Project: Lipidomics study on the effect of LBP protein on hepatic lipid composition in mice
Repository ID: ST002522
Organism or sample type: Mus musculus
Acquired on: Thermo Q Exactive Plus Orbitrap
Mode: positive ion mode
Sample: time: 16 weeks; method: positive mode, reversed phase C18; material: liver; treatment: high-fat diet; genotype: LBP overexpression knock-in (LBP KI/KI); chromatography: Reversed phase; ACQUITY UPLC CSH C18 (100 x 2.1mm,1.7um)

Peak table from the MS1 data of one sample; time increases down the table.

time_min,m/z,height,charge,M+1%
3.64,445.376,3.8e5,1,27
3.64,487.449,3.0e5,1,30
3.64,227.213,1.7e5,-,-
3.64,270.244,1.7e5,-,-
3.64,793.632,9.0e4,-,-
3.64,254.174,7.4e4,-,-
3.66,266.174,3.0e5,-,-
3.66,236.163,2.2e5,-,-
3.66,362.304,1.9e5,1,26
3.66,266.153,1.5e5,-,-
3.66,221.176,1.1e5,-,-
3.68,323.933,9.5e4,-,-
3.77,298.312,2.3e5,1,21
3.77,334.312,1.2e5,-,-
3.82,678.475,2.9e5,1,39
3.84,759.577,8.6e4,-,-
3.89,513.845,1.7e5,-,-
4.08,298.312,1.5e5,1,26
4.08,328.322,1.1e5,-,-
4.19,467.460,1.1e5,1,28
4.22,369.353,1.1e5,-,-
4.22,791.565,7.4e4,2,95
4.26,552.405,5.5e5,1,36
4.26,748.040,8.5e4,2,62
4.26,769.552,8.0e4,2,107
4.29,439.428,9.5e4,-,-
4.36,747.538,1.1e5,-,-
4.40,628.199,2.0e5,1,54
4.40,725.525,1.4e5,2,81
4.40,759.577,7.4e4,-,-
4.43,284.296,1.7e6,1,20
4.43,703.512,1.6e5,2,73
4.52,681.499,1.5e5,2,72
4.54,510.358,9.8e4,-,-
4.59,332.294,2.8e5,1,18
4.59,619.617,1.6e5,1,50
4.59,659.485,1.6e5,2,91
4.59,546.439,9.2e4,-,-
4.59,319.265,8.5e4,-,-
4.59,293.285,8.1e4,-,-
4.64,350.894,1.8e5,-,-
4.66,282.906,1.2e5,-,-
4.66,418.882,1.1e5,-,-
4.68,637.472,1.8e5,2,71
4.73,615.459,1.4e5,2,72
4.73,256.228,1.3e5,-,-
4.75,459.418,9.5e4,-,-
4.77,220.936,2.8e5,-,-
4.82,558.440,5.4e5,1,41
4.82,593.445,1.3e5,2,66
4.82,298.312,1.0e5,-,-
4.82,893.704,8.5e4,-,-
4.84,255.945,1.2e5,-,-
4.84,381.300,9.1e4,-,-
4.89,464.376,2.1e5,1,35
4.91,436.344,1.8e6,1,27
4.91,336.327,6.1e5,1,25
4.91,454.295,1.1e5,-,-
4.93,478.391,7.4e5,1,30
4.93,429.242,5.5e5,1,29
4.93,492.407,5.0e5,1,35
4.93,435.324,3.2e5,1,32
4.93,803.547,1.4e5,1,50
4.93,571.432,1.2e5,2,64
4.96,449.340,8.8e4,-,-
4.98,312.327,6.8e5,1,24
4.98,549.419,1.1e5,2,61
5.04,527.405,9.0e4,2,50
5.07,326.343,1.6e5,-,-
5.12,372.295,8.3e4,-,-
5.14,459.418,1.2e5,1,28
5.14,505.393,8.7e4,-,-
5.16,407.388,1.9e5,1,23
5.16,256.228,1.5e5,-,-
5.32,925.525,1.8e5,1,63
5.34,947.507,8.0e4,1,50
5.39,758.573,7.5e5,1,46
5.39,760.588,5.6e5,1,43
5.39,782.574,5.1e5,1,48
5.39,786.604,3.6e5,-,-
5.39,806.574,3.6e5,-,-
5.39,810.605,3.0e5,-,-
5.39,784.588,2.2e5,-,-
5.39,808.587,1.7e5,-,-
5.39,860.672,9.6e4,1,53
5.39,788.617,9.4e4,-,-
5.39,869.703,8.1e4,-,-
5.46,816.644,1.2e5,1,48
5.46,574.441,8.4e4,-,-
5.46,473.320,7.3e4,-,-
5.48,326.343,4.2e5,1,21
5.53,491.460,1.3e5,-,-
5.55,772.618,1.2e5,-,-
5.55,531.452,1.1e5,-,-
5.60,368.427,1.4e5,-,-
5.64,340.359,7.6e4,-,-
5.68,728.593,1.2e5,1,35
5.76,758.573,7.6e5,1,44
5.76,760.588,6.1e5,1,49
5.76,782.574,5.4e5,1,53
